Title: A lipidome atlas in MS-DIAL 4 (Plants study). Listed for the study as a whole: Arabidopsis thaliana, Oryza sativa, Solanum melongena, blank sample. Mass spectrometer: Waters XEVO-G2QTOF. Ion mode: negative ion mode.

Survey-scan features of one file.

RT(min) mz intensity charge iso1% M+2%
4.47 933.4954 8.0e2 - - -
4.51 1018.5436 4.4e2 - - -
4.51 985.5141 4.3e2 - - -
4.51 997.5304 3.1e2 - - -
4.55 940.5602 7.1e2 - - -
4.56 946.6746 4.4e2 - - -
4.58 882.5707 5.0e2 - - -
4.58 822.5685 4.7e2 - - -
4.58 923.6300 3.4e2 - - -
4.60 843.5707 5.5e2 - - -
4.60 231.9316 2.4e2 - - -
4.62 1012.5487 4.0e2 - - -
4.62 659.4901 3.8e2 - - -
4.62 847.6413 3.6e2 - - -
4.62 1003.6477 3.4e2 - - -
4.62 945.5763 2.4e2 - - -
4.63 810.5347 7.1e2 1 41 -
4.63 775.5673 7.0e2 - - -
4.63 1523.1084 6.5e2 - - -
4.63 800.5485 4.0e2 - - -
4.65 836.6005 4.9e2 - - -
4.65 1005.6355 3.0e2 - - -
4.65 113.0004 2.7e2 - - -
4.66 842.4671 5.8e2 - - -
4.66 812.5540 5.8e2 - - -
4.66 351.0764 3.3e2 - - -
4.66 853.5774 3.1e2 - - -
4.66 840.5990 3.0e2 - - -
4.66 848.6015 3.0e2 - - -
4.66 1555.1639 2.4e2 - - -
4.67 136.0511 3.0e2 - - -
4.67 840.4932 2.9e2 - - -
4.67 891.4728 2.5e2 - - -
4.68 715.5323 6.2e2 - - -
4.68 812.5442 4.9e2 - - -
4.68 1525.1214 3.7e2 - - -
4.68 863.6032 2.6e2 - - -
4.68 159.9752 2.5e2 - - -
4.69 730.5467 4.2e2 - - -
4.69 231.9356 3.7e2 - - -
4.69 672.4783 2.8e2 - - -
4.69 1013.5553 2.6e2 - - -
4.71 869.5669 6.4e2 - - -
4.71 1013.5344 2.8e2 - - -
4.71 982.6204 3.5e2 - - -
4.71 697.4926 3.4e2 - - -
4.72 853.5475 8.2e2 - - -
4.72 134.0381 2.8e2 - - -
4.73 137.0085 3.3e2 - - -
4.73 598.5211 2.4e2 - - -
4.75 101.9342 3.7e2 - - -
4.75 110.0398 3.1e2 - - -
4.75 136.0545 2.8e2 - - -
4.75 777.5827 2.7e2 - - -
4.77 695.4724 7.8e2 - - -
4.77 942.4885 7.3e2 - - -
4.77 197.8094 4.2e2 - - -
4.77 903.5760 3.0e2 - - -
4.78 965.5394 7.2e2 1 87 -
4.78 1001.5338 5.4e2 - - -
4.78 944.4774 3.7e2 - - -
4.78 807.5968 3.3e2 - - -
4.78 995.5121 2.9e2 - - -
4.78 764.5912 5.8e2 - - -
4.78 660.5372 5.6e2 - - -
4.78 200.8595 2.9e2 - - -
4.78 836.5437 2.4e2 - - -
4.79 872.5961 6.3e2 - - -
4.79 159.9744 5.0e2 - - -
4.79 800.5571 3.4e2 - - -
4.81 748.5885 5.5e2 - - -
4.81 743.5596 3.5e2 - - -
4.81 783.5740 3.2e2 - - -
4.81 123.0566 3.1e2 - - -
4.83 756.5564 8.1e2 1 47 -
4.83 865.6201 3.4e2 - - -
4.83 880.5698 2.8e2 - - -
4.84 866.6221 5.6e2 - - -
4.86 900.6031 6.7e2 1 50 -
4.88 913.6028 8.2e2 - - -
4.88 898.6761 7.5e2 - - -
4.88 823.5875 6.3e2 - - -
4.88 144.8831 2.5e2 - - -
4.90 231.9341 3.7e2 - - -
4.90 156.9789 3.2e2 - - -
4.90 1007.6538 2.7e2 - - -
4.91 669.4504 4.0e2 - - -
4.93 219.8459 3.1e2 - - -
4.93 947.5810 3.1e2 - - -
4.93 914.6043 2.4e2 - - -
4.93 970.5384 5.5e2 - - -
4.93 999.5220 7.3e2 - - -
4.93 693.4457 5.2e2 - - -
4.93 884.5687 5.1e2 - - -
4.93 870.6245 4.3e2 - - -
4.93 199.8032 2.9e2 - - -
4.93 776.6203 2.8e2 - - -
4.93 933.5205 2.6e2 - - -
4.94 671.4642 7.2e2 1 50 -
4.94 971.5205 6.8e2 - - -
4.94 988.5115 4.7e2 - - -
4.94 123.0563 3.6e2 - - -
4.94 1111.5076 3.0e2 - - -
4.94 255.8258 2.7e2 - - -
4.95 1050.4927 6.9e2 - - -
4.95 927.4921 6.6e2 - - -
4.95 926.4971 5.2e2 - - -
4.95 987.4840 3.7e2 - - -
4.95 780.6108 3.4e2 - - -
4.95 856.6006 3.2e2 - - -
4.95 150.0675 3.2e2 - - -
4.95 221.8447 2.8e2 - - -
4.96 954.5319 6.2e2 - - -
4.96 159.9784 4.5e2 - - -
4.96 106.0411 3.9e2 - - -
4.96 974.6027 3.0e2 - - -
4.96 982.5142 2.4e2 - - -
4.97 849.5990 5.4e2 - - -
4.98 841.5909 6.7e2 - - -
4.98 835.6302 5.7e2 - - -
4.98 876.6486 3.8e2 - - -
4.98 955.5143 3.7e2 - - -
4.98 1051.5299 3.4e2 - - -
4.98 669.4591 3.3e2 - - -
4.98 836.6045 2.7e2 - - -
4.99 847.6336 7.1e2 - - -
4.99 674.5480 6.3e2 1 44 -
4.99 124.0513 5.0e2 - - -
4.99 875.6268 3.1e2 - - -
4.99 786.5419 2.8e2 - - -
5.00 701.5706 7.1e2 - - -
5.00 848.5990 7.0e2 - - -
5.00 896.6309 4.0e2 - - -
5.00 142.8819 3.9e2 - - -
5.00 702.5835 2.9e2 - - -
5.00 125.0348 2.5e2 - - -
5.02 797.6141 4.6e2 - - -
5.02 894.6157 3.2e2 - - -
5.02 134.0367 3.1e2 - - -
5.02 974.7060 3.0e2 - - -
5.02 870.6183 3.0e2 - - -
5.02 1013.5746 2.4e2 - - -
5.03 1011.5726 6.6e2 - - -
5.03 123.0536 3.3e2 - - -
5.04 854.6031 6.5e2 - - -
5.04 245.9457 2.7e2 - - -
5.05 927.6360 4.8e2 - - -
5.05 782.5704 4.6e2 - - -
5.05 804.5975 3.4e2 - - -
5.05 783.5847 2.5e2 - - -
5.05 1564.1307 2.5e2 - - -
5.06 669.4489 4.0e2 - - -
5.07 136.0532 4.5e2 - - -
5.07 231.9282 2.8e2 - - -
5.08 981.5345 4.9e2 - - -
5.08 803.5795 4.8e2 1 55 -
5.08 828.6615 3.2e2 - - -
5.08 148.0516 2.5e2 - - -
5.08 990.6575 2.4e2 - - -
5.08 1600.2439 5.4e2 - - -
5.08 892.6648 5.1e2 1 64 -
5.09 796.5878 5.3e2 - - -
5.09 912.6977 3.0e2 - - -
5.10 870.5117 5.4e2 - - -
5.10 871.5114 5.1e2 - - -
5.11 1043.6892 3.8e2 - - -
5.12 926.6253 6.7e2 - - -
5.12 697.4780 4.3e2 - - -
5.12 943.4976 2.8e2 - - -
5.13 961.5011 4.2e2 - - -
5.14 952.5177 3.6e2 - - -
5.14 1027.5580 3.5e2 - - -
5.14 199.8026 3.4e2 - - -
5.14 803.5704 2.9e2 - - -
5.14 671.4713 7.9e2 - - -
5.14 669.4592 6.2e2 - - -
5.14 959.5022 5.4e2 - - -
5.14 943.5198 4.7e2 - - -
5.14 902.5618 2.9e2 - - -
5.15 960.5060 5.2e2 - - -
5.15 988.5126 4.1e2 - - -
5.15 816.5875 3.0e2 - - -
5.15 219.8499 2.9e2 - - -
5.16 844.6089 6.0e2 - - -
5.16 1000.5252 5.1e2 - - -
5.16 693.4524 4.4e2 - - -
5.16 833.6219 4.3e2 - - -
5.16 872.6454 4.3e2 - - -
5.16 187.9427 4.1e2 - - -
5.16 984.5382 3.5e2 - - -
5.16 134.0352 3.4e2 - - -
5.16 695.4741 6.6e2 1 45 -
5.16 943.5905 6.1e2 1 66 -
5.16 101.9338 5.4e2 - - -
5.16 802.5650 4.9e2 - - -
5.17 962.5058 3.0e2 - - -
5.17 148.0526 2.7e2 - - -
5.17 1021.4966 5.1e2 - - -
5.17 995.5467 4.4e2 - - -
5.17 1014.5108 4.1e2 - - -
5.17 174.9556 3.6e2 - - -
5.17 822.5763 3.5e2 - - -
5.18 671.4594 6.1e2 - - -
5.18 672.4735 4.8e2 - - -
5.19 1084.5007 7.3e2 - - -
5.19 987.5192 5.7e2 - - -
5.19 868.6197 4.9e2 - - -
5.19 1038.5169 3.5e2 - - -
5.19 106.0414 3.5e2 - - -
5.19 797.6065 2.8e2 - - -
5.20 610.5665 5.0e2 - - -
5.20 144.9243 3.5e2 - - -
5.20 199.8080 3.1e2 - - -
5.20 653.4978 2.7e2 - - -
5.20 1007.5241 8.2e2 1 30 -
5.20 784.5918 6.5e2 - - -
5.20 485.2812 4.6e2 - - -
5.22 652.5974 7.0e2 - - -
5.22 219.8436 5.9e2 - - -
5.22 1004.5715 5.6e2 - - -
5.22 1003.5586 5.1e2 - - -
5.22 1075.5981 5.0e2 - - -
5.22 257.8213 4.3e2 - - -
5.22 1033.5666 3.1e2 - - -
5.22 221.8449 2.9e2 - - -
5.24 1097.5050 4.4e2 - - -
5.24 1016.5772 2.9e2 - - -
5.28 796.5883 7.2e2 - - -
5.28 1079.4183 7.0e2 1 86 -
5.28 195.8114 5.4e2 - - -
5.28 1084.4232 3.2e2 - - -
5.28 985.5444 3.2e2 - - -
5.30 939.3291 7.4e2 - - -
5.30 1009.5427 4.4e2 - - -
5.30 1111.5226 3.0e2 - - -
5.30 993.5202 2.7e2 - - -
5.31 1037.4681 7.9e2 1 88 -
5.31 1022.5467 4.7e2 - - -
5.31 1050.5311 4.7e2 - - -
5.31 134.8967 4.0e2 - - -
5.31 1001.5636 3.0e2 - - -
5.34 1006.5430 7.9e2 - - -
5.34 855.6252 6.2e2 - - -
5.34 1023.5528 5.3e2 - - -
5.34 962.5573 3.2e2 - - -
5.34 255.8232 3.0e2 - - -
5.34 1042.5871 2.5e2 - - -
5.37 843.6691 6.0e2 - - -
5.37 1049.5349 3.7e2 - - -
5.37 1057.5914 3.1e2 - - -
5.37 1024.5344 2.7e2 - - -
5.39 772.5874 7.7e2 - - -
5.39 883.5401 4.0e2 - - -
5.39 134.0359 2.6e2 - - -
5.40 1051.7184 3.7e2 1 69 -
5.40 1014.5733 3.1e2 - - -
5.41 1012.5708 4.3e2 - - -
5.41 896.6246 4.2e2 1 75 -
5.41 672.4707 3.9e2 - - -
5.41 764.5934 3.3e2 - - -
5.41 125.0378 2.4e2 - - -
5.42 869.6124 7.7e2 - - -
5.42 853.6157 5.8e2 - - -
5.42 144.9245 4.1e2 - - -
5.42 703.5839 3.5e2 - - -
5.42 124.0529 4.1e2 - - -
5.42 1011.5535 2.5e2 - - -
5.42 156.9809 2.4e2 - - -
5.43 669.4473 4.5e2 - - -
5.43 802.5699 3.1e2 - - -
5.43 898.6466 2.9e2 - - -
5.44 654.5967 4.3e2 - - -
5.44 136.0521 3.5e2 - - -
5.44 982.5721 3.3e2 - - -
5.44 671.4627 7.2e2 - - -
5.44 718.6010 6.2e2 - - -
5.44 924.6690 5.2e2 1 54 -
5.44 144.8814 5.0e2 - - -
5.44 809.6105 3.8e2 - - -
5.44 899.6650 3.2e2 - - -
5.44 134.0384 2.8e2 - - -
5.44 1052.6976 2.7e2 - - -
5.44 1017.6672 2.6e2 - - -
5.45 987.6533 6.1e2 1 39 -
5.45 864.6442 6.0e2 - - -
5.45 696.4698 3.8e2 - - -
5.45 925.6455 3.4e2 - - -
5.45 785.5760 2.7e2 - - -
5.45 986.6623 8.0e2 - - -
5.45 940.6781 3.4e2 - - -
5.45 731.5962 3.0e2 - - -
5.46 720.6240 5.0e2 - - -
5.46 739.6336 3.3e2 - - -
5.46 795.5907 2.8e2 - - -
5.46 829.6123 7.8e2 - - -
5.46 824.6555 7.7e2 - - -
5.46 752.6180 6.9e2 - - -
5.46 764.5802 6.8e2 - - -
5.46 940.6652 6.8e2 - - -
5.46 956.6506 3.7e2 - - -
5.46 912.6870 3.0e2 - - -
5.47 914.6781 4.1e2 - - -
5.47 726.6246 4.0e2 - - -
5.47 106.0387 3.4e2 - - -
5.47 697.4954 2.4e2 - - -
5.49 975.7411 8.0e2 - - -
5.49 939.6548 6.1e2 - - -
5.49 884.6699 4.8e2 - - -
5.49 754.6219 4.6e2 - - -
5.49 825.6763 4.0e2 - - -
5.49 877.6269 2.6e2 - - -
5.51 814.5633 4.5e2 - - -
5.51 752.6335 4.4e2 - - -
5.51 187.9406 3.5e2 - - -
5.51 995.5730 3.2e2 - - -
5.53 857.6035 4.3e2 - - -
5.53 136.0474 4.3e2 - - -
5.53 1011.5833 3.7e2 - - -
5.53 876.6252 2.6e2 - - -
5.53 351.0752 2.5e2 - - -
5.53 1599.2356 3.3e2 - - -
5.54 616.5368 7.6e2 1 42 -
5.54 896.5790 6.6e2 - - -
5.54 801.5960 4.9e2 - - -
5.56 866.5797 5.8e2 - - -
5.56 1071.7235 4.4e2 - - -
5.57 671.4719 7.3e2 - - -
5.57 990.4967 5.4e2 - - -
5.57 148.0522 2.9e2 - - -
5.58 1012.5723 4.6e2 - - -
5.58 999.5780 2.6e2 - - -
5.60 981.5466 6.5e2 - - -
5.60 987.5658 5.8e2 1 85 -
5.60 1059.7242 4.3e2 1 105 -
5.60 1011.5681 3.7e2 - - -
5.60 982.5318 3.4e2 - - -
5.60 1008.5319 2.9e2 - - -
5.60 219.8449 2.8e2 - - -
5.62 123.0568 3.6e2 - - -
5.62 998.5574 3.0e2 - - -
5.62 134.8960 2.6e2 - - -
5.63 1005.7220 7.0e2 - - -
5.63 998.6661 4.4e2 1 84 -
5.63 693.4510 4.0e2 - - -
5.63 858.6332 3.6e2 - - -
5.63 195.8120 3.3e2 - - -
5.63 137.0130 2.4e2 - - -
5.63 257.8179 2.4e2 - - -
5.64 670.4583 2.8e2 - - -
5.66 704.6031 6.1e2 - - -
5.66 731.6164 5.3e2 1 27 -
5.66 134.0368 3.3e2 - - -
5.66 936.6387 3.3e2 - - -
5.67 701.6109 6.6e2 - - -
5.67 146.8804 2.5e2 - - -
5.68 200.8605 3.1e2 - - -
5.68 857.6430 6.0e2 - - -
5.68 697.4744 5.3e2 - - -
5.73 797.6170 8.0e2 - - -
5.73 827.5510 7.6e2 - - -
5.73 810.5965 6.3e2 - - -
5.73 1053.7473 6.2e2 - - -
5.73 811.6116 6.0e2 - - -
5.73 780.6490 3.9e2 - - -
5.73 107.0236 2.5e2 - - -
5.76 720.6109 5.8e2 - - -
5.76 741.6454 5.7e2 - - -
5.76 821.5453 5.5e2 - - -
5.76 796.6431 4.9e2 - - -
5.76 751.6441 4.9e2 - - -
5.76 757.6419 4.0e2 - - -
5.76 831.6265 3.6e2 - - -
5.76 754.6360 2.9e2 - - -
5.79 901.6771 7.6e2 - - -
5.79 880.6161 4.4e2 - - -
5.82 951.5158 6.6e2 1 37 -
5.82 1051.7491 5.6e2 - - -
5.82 1052.7656 4.3e2 - - -
5.82 985.7155 2.6e2 - - -
5.82 669.4599 5.0e2 - - -
5.82 1033.6988 3.6e2 - - -
5.82 815.5915 3.0e2 - - -
5.83 672.4691 2.8e2 - - -
5.84 1063.7157 7.8e2 1 78 -
5.84 984.6957 6.0e2 - - -
5.84 423.4250 5.2e2 - - -
5.84 730.6326 3.4e2 - - -
5.84 187.9431 3.3e2 - - -
5.84 913.6762 5.7e2 - - -
5.84 800.6331 5.0e2 - - -
5.84 696.4772 4.9e2 - - -
5.84 1090.7298 4.2e2 1 101 -
5.84 137.0347 2.8e2 - - -
5.84 112.9884 2.7e2 - - -
5.85 1002.7625 7.5e2 - - -
5.85 127.0511 4.8e2 - - -
5.85 136.0542 2.6e2 - - -
5.85 982.7242 7.1e2 - - -
5.85 159.9764 6.4e2 - - -
5.85 890.6701 6.3e2 - - -
